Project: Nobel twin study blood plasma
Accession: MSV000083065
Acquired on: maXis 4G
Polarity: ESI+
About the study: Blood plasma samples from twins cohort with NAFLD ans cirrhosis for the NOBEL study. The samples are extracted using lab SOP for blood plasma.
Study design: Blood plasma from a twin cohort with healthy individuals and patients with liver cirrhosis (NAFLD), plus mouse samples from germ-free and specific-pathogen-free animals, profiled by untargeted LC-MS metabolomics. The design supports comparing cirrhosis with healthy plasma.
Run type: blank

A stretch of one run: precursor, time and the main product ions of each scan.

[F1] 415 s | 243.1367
85.096: 17
95.015: 22
109.100: 19
117.020: 22
123.083: 15
131.966: 22
132.990: 20
141.959: 8
151.147: 17
151.980: 25
158.997: 19
159.862: 21
160.975: 16
169.164: 18
175.029: 18
177.137: 19
178.994: 22
185.119: 12
185.991: 19
199.000: 7
201.008: 26
201.080: 14
215.020: 17
222.004: 6
226.159: 28
227.097: 12
234.927: 13
243.137: 1000

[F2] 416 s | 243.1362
83.085: 44
105.972: 37
110.104: 19
118.921: 37
125.096: 47
129.999: 40
138.090: 35
141.958: 64
142.095: 54
159.975: 44
161.094: 35
162.961: 17
164.010: 33
175.132: 32
176.981: 41
177.021: 40
178.976: 52
183.152: 36
202.950: 37
205.080: 36
211.060: 33
215.025: 66
225.112: 35
225.220: 28
226.192: 52
230.110: 50
243.135: 1000

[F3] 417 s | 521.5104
86.098: 105
117.093: 119
124.999: 199
134.967: 105
155.982: 86
158.123: 110
184.074: 1000
185.087: 124
187.150: 97
230.923: 88
260.157: 94
266.949: 94
283.185: 102
295.067: 102
319.121: 88
321.238: 122
321.927: 130
325.201: 91
339.661: 116
342.922: 91
398.651: 127
409.052: 102
415.121: 86
415.861: 110
435.434: 88
451.492: 130
458.191: 97
463.181: 83
498.496: 804
498.997: 284
501.051: 116
501.342: 86
507.498: 992
507.993: 243
508.709: 88
516.508: 130

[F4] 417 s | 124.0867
84.042: 114
124.088: 1000

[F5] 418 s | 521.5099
99.083: 115
117.091: 81
132.961: 102
157.120: 124
175.991: 79
184.076: 204
185.080: 152
185.996: 113
188.012: 93
207.055: 118
210.915: 86
223.066: 93
268.004: 93
303.085: 95
361.971: 100
364.197: 109
391.204: 104
408.112: 97
409.245: 91
431.938: 86
433.938: 95
436.251: 91
441.106: 81
444.858: 84
460.198: 91
465.207: 79
472.969: 93
479.507: 109
483.007: 81
492.070: 81
498.502: 281
499.007: 197
500.485: 88
507.499: 1000
508.494: 134
516.504: 181

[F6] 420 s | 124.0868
79.056: 71
95.085: 108
124.085: 1000

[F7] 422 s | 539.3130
86.095: 122
104.108: 820
136.931: 39
146.981: 111
155.000: 41
162.943: 60
184.074: 235
192.959: 94
212.053: 37
236.869: 38
273.794: 52
279.273: 35
288.981: 44
319.189: 54
337.211: 59
337.273: 156
395.086: 40
395.994: 40
451.497: 57
473.199: 156
483.249: 1000
484.251: 184
498.493: 248
498.998: 41
499.503: 41
506.824: 38
507.501: 223
507.996: 41
510.012: 38
510.273: 47
515.049: 44
518.148: 33
518.906: 48
519.505: 37
526.335: 40
539.316: 651

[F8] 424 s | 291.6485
79.054: 639
85.023: 771
104.105: 524
108.094: 606
115.112: 492
128.985: 443
131.004: 590
152.985: 524
163.019: 705
167.041: 656
179.950: 328
180.956: 558
184.071: 492
192.994: 475
194.056: 541
199.968: 410
203.182: 508
211.025: 475
212.023: 410
212.948: 524
218.951: 524
224.992: 1000
233.111: 328
233.160: 590
234.065: 426
244.023: 475
245.083: 541
245.113: 672
245.958: 328
246.996: 492
251.026: 672
251.090: 328
255.134: 606
269.031: 361
273.041: 344
283.148: 574

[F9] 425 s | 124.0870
84.046: 29
124.087: 1000

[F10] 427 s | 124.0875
123.043: 37
123.093: 112
124.040: 225
124.088: 1000

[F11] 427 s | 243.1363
80.947: 53
85.064: 66
93.069: 76
108.956: 63
109.101: 43
113.970: 63
121.098: 25
128.961: 50
141.959: 58
142.967: 61
155.016: 43
156.986: 65
160.931: 35
162.012: 65
166.945: 56
169.015: 36
178.985: 55
179.183: 40
184.981: 43
185.182: 50
189.047: 46
220.030: 36
226.081: 70
238.905: 33
243.137: 1000

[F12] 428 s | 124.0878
84.961: 43
107.085: 65
124.086: 1000

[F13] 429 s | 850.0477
161.038: 32
189.936: 34
212.914: 46
227.925: 30
234.964: 36
236.970: 30
238.959: 48
245.937: 88
246.921: 30
248.913: 38
294.917: 31
319.935: 40
359.944: 54
431.945: 36
518.325: 66
524.020: 34
611.807: 34
655.968: 33
675.990: 37
695.990: 39
807.999: 1000
809.000: 236
850.041: 172

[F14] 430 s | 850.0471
113.095: 33
182.969: 30
200.974: 30
212.915: 48
223.939: 30
227.928: 75
234.964: 33
236.971: 44
245.939: 37
250.911: 34
251.928: 31
256.901: 31
263.141: 42
299.053: 34
299.927: 92
320.914: 35
348.651: 41
454.772: 33
477.131: 33
543.962: 87
563.962: 119
595.059: 30
675.717: 31
675.982: 127
808.004: 1000
809.003: 213
850.057: 183

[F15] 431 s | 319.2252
133.969: 38
136.977: 105
137.023: 79
143.097: 203
152.097: 76
156.112: 140
178.992: 136
185.023: 121
192.025: 83
208.954: 54
217.000: 146
226.079: 108
227.098: 92
232.990: 133
254.923: 124
257.088: 95
257.914: 95
260.045: 89
263.063: 98
270.964: 133
277.150: 117
279.070: 127
289.177: 181
298.941: 67
299.138: 133
317.185: 70
319.224: 1000

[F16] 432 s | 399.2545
89.049: 61
99.985: 68
144.015: 75
150.957: 116
160.926: 68
166.916: 75
167.066: 79
172.104: 104
191.138: 63
196.164: 70
203.143: 91
211.071: 59
220.127: 109
241.127: 93
247.016: 107
248.932: 68
255.125: 88
286.152: 111
296.297: 1000
297.302: 84
300.912: 59
309.174: 95
327.186: 91
329.169: 86
329.204: 75
336.102: 79
340.044: 98
366.175: 59
367.118: 136
369.191: 66
376.750: 61
377.010: 107
396.724: 61
397.068: 70
397.244: 68
397.331: 129

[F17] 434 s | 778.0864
143.084: 161
183.956: 165
208.915: 122
223.932: 114
224.916: 110
225.001: 110
227.963: 106
235.974: 114
246.917: 133
261.135: 145
295.224: 122
320.083: 251
322.943: 153
327.964: 137
339.171: 102
346.921: 106
348.221: 173
353.024: 145
356.862: 102
377.786: 110
433.779: 141
473.041: 118
495.881: 106
576.294: 102
603.318: 169
667.042: 125
667.161: 188
680.727: 102
681.969: 184
693.985: 1000
694.307: 106
695.011: 102
735.958: 106
736.041: 306
776.358: 122
778.086: 361

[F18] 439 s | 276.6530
104.107: 635
105.067: 385
112.991: 596
124.999: 750
127.151: 942
131.004: 692
131.085: 558
133.101: 462
136.012: 538
136.931: 692
158.038: 923
167.042: 731
168.045: 538
171.016: 673
180.958: 519
192.079: 423
192.953: 538
193.125: 1000
197.058: 481
206.970: 519
211.982: 712
215.010: 423
219.933: 481
223.121: 385
229.093: 635
229.974: 673
240.119: 596

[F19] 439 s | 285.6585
80.938: 363
83.084: 304
84.958: 274
86.096: 579
102.969: 382
104.104: 265
105.110: 392
109.101: 510
110.105: 245
112.991: 265
131.001: 667
143.105: 343
152.041: 363
154.941: 461
162.944: 225
166.919: 157
184.074: 833
192.957: 333
203.140: 480
217.991: 245
222.994: 431
224.102: 451
228.978: 520
243.137: 1000
244.138: 343
245.078: 265
247.114: 294
254.989: 274
259.127: 373
276.772: 127
277.155: 392
279.271: 235

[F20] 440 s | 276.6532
76.050: 552
95.085: 478
99.988: 702
104.100: 403
119.000: 537
131.003: 313
149.008: 537
150.037: 343
154.939: 403
170.913: 492
172.952: 269
180.958: 507
184.076: 1000
229.206: 373
235.065: 642
241.010: 448
244.023: 552
255.030: 284
258.037: 552

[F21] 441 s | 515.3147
86.094: 94
93.014: 62
104.106: 681
123.116: 161
136.930: 113
146.982: 212
183.073: 69
187.018: 70
210.966: 77
216.907: 61
218.969: 62
227.013: 57
267.154: 69
286.121: 51
294.842: 54
296.062: 56
313.275: 293
313.326: 80
314.272: 56
341.246: 75
357.922: 57
365.134: 53
376.171: 65
403.092: 61
403.241: 51
415.221: 53
437.179: 54
442.743: 67
458.218: 86
459.248: 1000
460.254: 375
466.145: 56
485.770: 102
494.358: 62
501.089: 73
515.311: 515

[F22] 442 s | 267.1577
81.072: 132
101.088: 79
105.111: 100
111.121: 76
123.124: 89
131.002: 89
133.968: 116
138.053: 63
158.037: 82
166.061: 174
185.191: 95
188.990: 74
202.977: 66
208.059: 68
212.143: 66
225.106: 58
227.103: 74
233.197: 97
240.090: 134
258.036: 95
267.158: 1000

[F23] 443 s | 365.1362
80.946: 93
109.103: 65
110.978: 63
123.114: 65
145.077: 49
158.994: 69
196.990: 67
209.074: 41
211.999: 37
227.022: 45
233.919: 63
240.924: 35
243.065: 73
247.984: 53
251.204: 57
261.889: 59
265.057: 98
275.205: 67
279.171: 47
281.145: 53
287.129: 69
296.061: 51
305.142: 65
307.209: 57
317.221: 65
327.098: 41
327.270: 47
332.237: 59
341.125: 81
345.094: 47
345.185: 41
358.932: 45
363.169: 171
363.256: 91
363.292: 53
365.138: 1000

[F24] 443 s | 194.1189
134.998: 138
135.044: 255
136.045: 176
137.008: 54
139.099: 172
149.132: 222
154.938: 96
161.100: 218
176.035: 188
177.121: 197
194.118: 1000

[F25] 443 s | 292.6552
84.079: 510
85.103: 529
112.994: 765
117.999: 627
123.080: 980
123.113: 667
139.038: 1000
164.920: 549
173.047: 471
181.083: 294
186.136: 471
192.819: 471
192.952: 451
210.962: 804
214.094: 647
227.965: 686
257.106: 569
260.974: 412
264.173: 647
265.118: 647
275.196: 431
290.933: 608
291.127: 353

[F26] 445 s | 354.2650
95.079: 42
112.990: 36
122.093: 37
136.121: 36
137.094: 101
164.109: 50
165.093: 106
168.139: 35
169.051: 62
181.026: 33
182.118: 354
183.103: 55
184.107: 62
196.138: 76
196.907: 36
200.130: 508
201.126: 31
224.126: 168
230.137: 43
239.169: 34
242.146: 256
270.928: 36
282.978: 38
294.172: 31
294.240: 46
295.241: 35
298.161: 42
303.186: 42
305.892: 34
308.022: 32
309.031: 31
312.257: 307
314.271: 45
331.299: 38
342.249: 54
354.268: 1000

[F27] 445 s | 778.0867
193.089: 99
196.943: 88
204.966: 96
209.002: 150
243.943: 167
255.985: 85
269.936: 119
270.945: 99
297.931: 133
300.085: 96
318.933: 91
326.071: 102
337.976: 96
338.938: 116
363.104: 96
395.103: 82
412.096: 85
424.694: 108
426.801: 105
449.972: 85
469.232: 82
579.312: 88
593.758: 136
603.399: 85
666.006: 150
676.954: 133
685.836: 91
693.924: 113
693.992: 1000
695.007: 110
716.040: 88
720.350: 88
722.758: 91
736.037: 490
740.807: 94
778.085: 258

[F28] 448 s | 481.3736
85.061: 209
98.984: 184
115.110: 572
117.091: 373
123.078: 144
173.156: 577
188.918: 154
216.057: 129
220.002: 194
231.086: 184
233.879: 239
256.015: 149
258.990: 189
261.101: 129
299.143: 189
309.193: 184
309.235: 259
311.161: 179
327.185: 194
329.287: 174
331.237: 144
334.026: 129
339.288: 1000
379.947: 184
381.162: 159
393.060: 184
398.077: 234
409.156: 159
409.924: 174
415.172: 164
422.933: 144
425.061: 159
461.877: 159
462.297: 408
463.205: 134
481.377: 129

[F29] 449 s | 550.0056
76.934: 96
95.087: 104
97.994: 186
115.962: 102
132.973: 96
165.947: 107
196.915: 119
210.912: 96
244.971: 99
262.838: 104
299.055: 130
306.931: 96
307.223: 104
337.218: 113
363.848: 110
395.166: 102
413.092: 147
417.949: 96
431.955: 153
475.194: 102
481.825: 110
493.650: 102
505.548: 121
507.501: 274
508.064: 102
508.497: 141
515.469: 130
518.312: 113
518.506: 169
519.525: 155
526.489: 102
526.993: 1000
527.493: 147
527.983: 172
529.000: 249
546.945: 130

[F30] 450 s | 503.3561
80.948: 19
123.038: 32
133.105: 30
154.943: 20
159.118: 24
175.005: 20
192.881: 20
219.038: 32
225.094: 23
236.989: 20
249.112: 18
255.078: 24
259.861: 19
264.120: 17
272.074: 31
273.883: 23
287.932: 24
288.116: 17
288.925: 18
290.903: 23
290.969: 19
309.205: 16
315.136: 18
324.838: 25
335.952: 22
339.178: 21
375.027: 32
385.095: 17
399.267: 25
424.141: 19
427.403: 26
459.230: 43
461.990: 19
471.806: 22
482.355: 20
503.356: 1000

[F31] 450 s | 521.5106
104.107: 363
125.003: 231
147.000: 150
150.969: 244
184.075: 936
185.135: 167
189.127: 214
216.063: 141
229.925: 188
236.961: 346
239.024: 218
282.055: 141
318.919: 154
321.932: 145
328.953: 167
338.929: 141
344.096: 154
362.116: 158
377.211: 179
387.033: 141
426.168: 154
447.426: 145
451.988: 137
459.249: 179
468.566: 145
473.949: 175
480.494: 162
495.891: 154
498.487: 765
498.730: 137
498.998: 244
504.358: 137
507.499: 1000
508.005: 329
519.332: 184
519.371: 214

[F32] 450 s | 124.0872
123.043: 111
123.092: 152
124.038: 144
124.087: 1000
124.122: 50

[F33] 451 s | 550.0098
115.962: 594
128.953: 179
160.989: 170
184.959: 170
221.139: 170
229.917: 203
244.919: 175
247.939: 160
248.099: 198
248.914: 170
282.917: 179
330.961: 184
372.884: 165
436.357: 198
449.049: 184
451.509: 212
471.002: 175
507.505: 316
507.997: 179
519.008: 585
519.518: 160
519.809: 231
526.510: 189
526.958: 170
527.489: 311
527.532: 208
527.992: 1000
528.990: 226
530.032: 217
531.499: 165
537.000: 429
537.470: 170
538.003: 311
539.487: 208
540.503: 278
545.954: 212

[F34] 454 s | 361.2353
88.115: 11
93.068: 9
105.036: 18
119.034: 10
121.106: 10
131.018: 8
145.048: 8
157.013: 18
163.077: 135
164.079: 19
164.926: 11
170.829: 10
202.109: 18
205.191: 10
208.960: 7
211.062: 10
213.045: 10
215.016: 15
226.968: 7
229.003: 9
234.156: 13
240.072: 14
241.109: 9
249.119: 14
250.089: 12
251.762: 7
263.192: 11
298.128: 10
303.147: 12
311.692: 11
321.210: 10
327.127: 22
341.226: 9
348.200: 12
359.143: 6
361.236: 1000

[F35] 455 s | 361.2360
82.024: 46
105.034: 164
129.020: 34
146.049: 40
148.046: 76
149.076: 42
150.867: 41
157.018: 37
163.077: 850
164.080: 124
202.090: 38
203.093: 35
204.143: 52
217.067: 40
223.169: 60
235.162: 34
237.144: 38
249.112: 34
265.258: 36
267.270: 78
271.904: 36
275.986: 46
293.113: 35
295.975: 53
300.169: 38
300.715: 41
301.166: 36
306.061: 54
310.214: 65
328.271: 38
335.245: 50
339.874: 36
342.247: 79
343.214: 42
359.270: 61
361.236: 1000

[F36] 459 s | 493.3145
104.110: 42
133.103: 50
137.060: 34
142.061: 41
146.964: 29
156.012: 40
164.036: 37
175.150: 27
185.138: 27
195.099: 40
230.941: 47
241.098: 34
245.096: 36
254.045: 35
262.103: 35
266.900: 30
269.131: 41
276.129: 29
289.165: 29
295.194: 39
304.041: 41
308.669: 42
314.196: 41
317.098: 40
323.163: 29
338.075: 38
402.172: 48
409.228: 44
418.209: 34
428.765: 30
451.189: 34
457.251: 28
458.434: 35
462.149: 34
474.989: 41
493.315: 1000

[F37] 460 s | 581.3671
145.096: 96
174.966: 81
182.104: 96
184.084: 58
186.986: 73
213.002: 69
215.053: 77
272.920: 52
273.257: 58
297.125: 63
307.256: 58
322.849: 52
331.188: 50
335.987: 50
337.238: 67
360.223: 73
365.146: 77
366.063: 60
376.057: 44
378.324: 46
392.113: 48
393.034: 63
412.131: 56
418.082: 48
422.248: 62
435.175: 54
443.034: 46
446.686: 79
483.099: 81
485.853: 69
517.732: 65
521.328: 52
531.938: 52
555.016: 65
565.400: 62
581.369: 1000

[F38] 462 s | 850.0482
153.987: 38
175.991: 74
198.968: 39
212.916: 43
227.924: 36
245.939: 40
248.916: 77
266.930: 31
277.919: 36
359.948: 31
451.947: 31
494.260: 35
523.953: 38
563.967: 85
583.989: 38
595.911: 31
655.960: 36
675.984: 85
676.968: 32
702.494: 34
779.335: 37
807.877: 46
807.998: 1000
809.001: 254
810.009: 48
850.039: 369

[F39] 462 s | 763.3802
146.981: 80
203.046: 31
321.143: 184
365.141: 115
419.195: 43
421.233: 1000
422.235: 281

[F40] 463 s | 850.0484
86.098: 34
165.939: 36
175.987: 48
227.927: 78
228.919: 39
235.976: 36
317.942: 55
319.933: 48
339.935: 34
351.014: 31
359.958: 31
421.237: 31
675.991: 48
807.998: 1000
809.008: 212
850.052: 188
